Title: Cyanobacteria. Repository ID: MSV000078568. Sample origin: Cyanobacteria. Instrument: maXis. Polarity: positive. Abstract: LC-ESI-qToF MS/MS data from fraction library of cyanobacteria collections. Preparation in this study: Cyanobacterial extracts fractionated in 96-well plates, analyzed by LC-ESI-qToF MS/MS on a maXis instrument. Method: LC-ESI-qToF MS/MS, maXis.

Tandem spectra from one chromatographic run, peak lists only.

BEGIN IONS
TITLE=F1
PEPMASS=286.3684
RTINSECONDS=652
94.9325 4
98.9602 4
102.0902 4
109.0796 4
132.0210 3
147.9617 4
174.9919 3
184.8909 4
209.0775 5
216.9207 6
227.2268 5
231.0973 4
243.8889 3
245.0213 3
245.0805 3
261.8935 3
267.2823 4
268.3060 4
284.0594 3
284.1600 4
284.2506 3
284.2950 100
END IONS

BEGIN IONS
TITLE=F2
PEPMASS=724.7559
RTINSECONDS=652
158.9632 15
205.1032 9
226.9523 11
320.8669 10
337.9301 9
356.2934 10
362.9228 10
456.8372 13
486.3719 12
488.7840 9
599.2767 11
612.4214 9
634.5194 9
640.4486 10
647.5823 10
660.7885 10
685.4360 100
686.4416 19
687.4477 18
721.4743 15
722.4775 12
722.6053 11
END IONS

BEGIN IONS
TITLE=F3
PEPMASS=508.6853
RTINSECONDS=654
107.9684 70
158.9643 100
197.8896 59
242.9200 48
244.1279 49
256.2617 56
256.3021 56
270.3189 100
272.3346 53
279.1274 51
282.2810 60
289.9173 49
306.9020 51
363.2596 67
371.1733 76
437.2374 61
439.1510 63
442.3155 53
486.3097 49
506.3477 51
506.4569 57
506.5224 57
END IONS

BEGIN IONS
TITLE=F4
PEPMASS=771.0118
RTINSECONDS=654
158.9624 31
226.9522 100
227.9538 17
251.1351 9
352.2257 9
362.9196 32
367.1152 9
399.4200 9
430.9153 32
439.8417 9
473.3218 9
474.3916 10
498.9065 21
531.8523 10
566.8843 11
567.9003 14
634.8668 18
646.4981 10
682.5480 19
704.6348 12
710.1014 9
768.6248 14
END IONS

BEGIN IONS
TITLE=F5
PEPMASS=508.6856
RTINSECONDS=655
109.0980 42
196.1131 49
232.1322 48
238.9110 66
256.2561 44
256.2973 78
284.3305 100
293.1681 60
303.8869 41
312.9055 58
359.0090 46
371.1566 99
372.3332 46
414.7786 52
430.9108 42
441.7660 47
453.7831 57
474.0009 58
493.5670 56
499.3615 43
506.5273 78
507.1532 48
END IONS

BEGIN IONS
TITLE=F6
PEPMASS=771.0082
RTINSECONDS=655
115.0865 11
158.9650 10
184.0795 12
226.9492 100
298.8680 10
324.2086 10
357.2355 11
362.9218 26
405.0820 13
430.9089 29
435.0262 10
465.2264 11
468.7824 10
481.4812 10
498.8949 25
499.8970 19
566.8880 30
567.8957 16
634.8685 25
695.6256 12
767.4952 13
768.6210 14
END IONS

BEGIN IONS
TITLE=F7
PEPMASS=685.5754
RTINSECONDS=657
68.0841 38
115.1144 38
185.9010 49
188.8972 38
214.1510 39
226.9522 81
244.9211 37
274.2488 41
320.8700 36
379.9278 37
407.7459 38
420.8798 37
439.5076 44
474.3867 47
480.8488 37
480.9404 49
493.3509 37
619.4025 37
650.8864 37
682.5966 56
683.4306 100
683.9832 43
END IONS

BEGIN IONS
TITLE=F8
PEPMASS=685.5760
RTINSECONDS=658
144.1022 28
158.9638 32
177.1434 33
226.9486 58
264.1322 29
394.7527 28
430.9067 28
446.3792 33
447.9149 32
472.8927 30
474.3780 54
475.3883 34
522.6156 33
535.8145 30
558.7897 28
565.9997 32
616.7753 37
617.3684 32
682.5523 37
683.4359 100
683.7953 32
685.5797 39
END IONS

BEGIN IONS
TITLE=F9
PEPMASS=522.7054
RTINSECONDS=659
270.3131 100
320.8609 38
520.5770 30
END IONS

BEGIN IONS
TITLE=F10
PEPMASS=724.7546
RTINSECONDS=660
140.0821 5
203.1723 5
226.9494 9
236.1464 7
294.9370 7
322.8487 5
333.9540 4
428.3333 5
442.3693 5
488.3867 5
524.8238 5
527.7892 4
592.8115 6
660.8019 6
684.4302 5
685.4327 100
686.4410 37
687.4378 9
701.9901 4
720.6144 6
721.4779 10
722.4694 8
END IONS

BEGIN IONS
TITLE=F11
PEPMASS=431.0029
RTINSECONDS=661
118.9696 5
133.0627 4
149.0331 5
158.9637 12
184.8896 13
213.9473 4
226.9521 100
228.9603 6
229.1078 4
230.0002 5
294.9475 6
311.2978 4
320.8693 10
365.0745 5
365.1962 4
390.3575 5
428.2184 6
428.2513 5
428.2978 4
428.9269 4
429.1988 3
429.3223 9
END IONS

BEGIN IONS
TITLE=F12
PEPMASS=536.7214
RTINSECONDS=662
200.9476 45
254.2846 51
265.9729 45
266.9823 47
284.3072 39
284.3321 39
319.2337 49
381.7992 42
385.1657 53
408.4611 41
420.7816 39
426.9179 41
441.3044 42
453.7875 100
470.7836 43
478.5345 45
489.8169 51
495.3192 46
495.3724 43
520.5804 43
521.5768 66
534.5211 45
END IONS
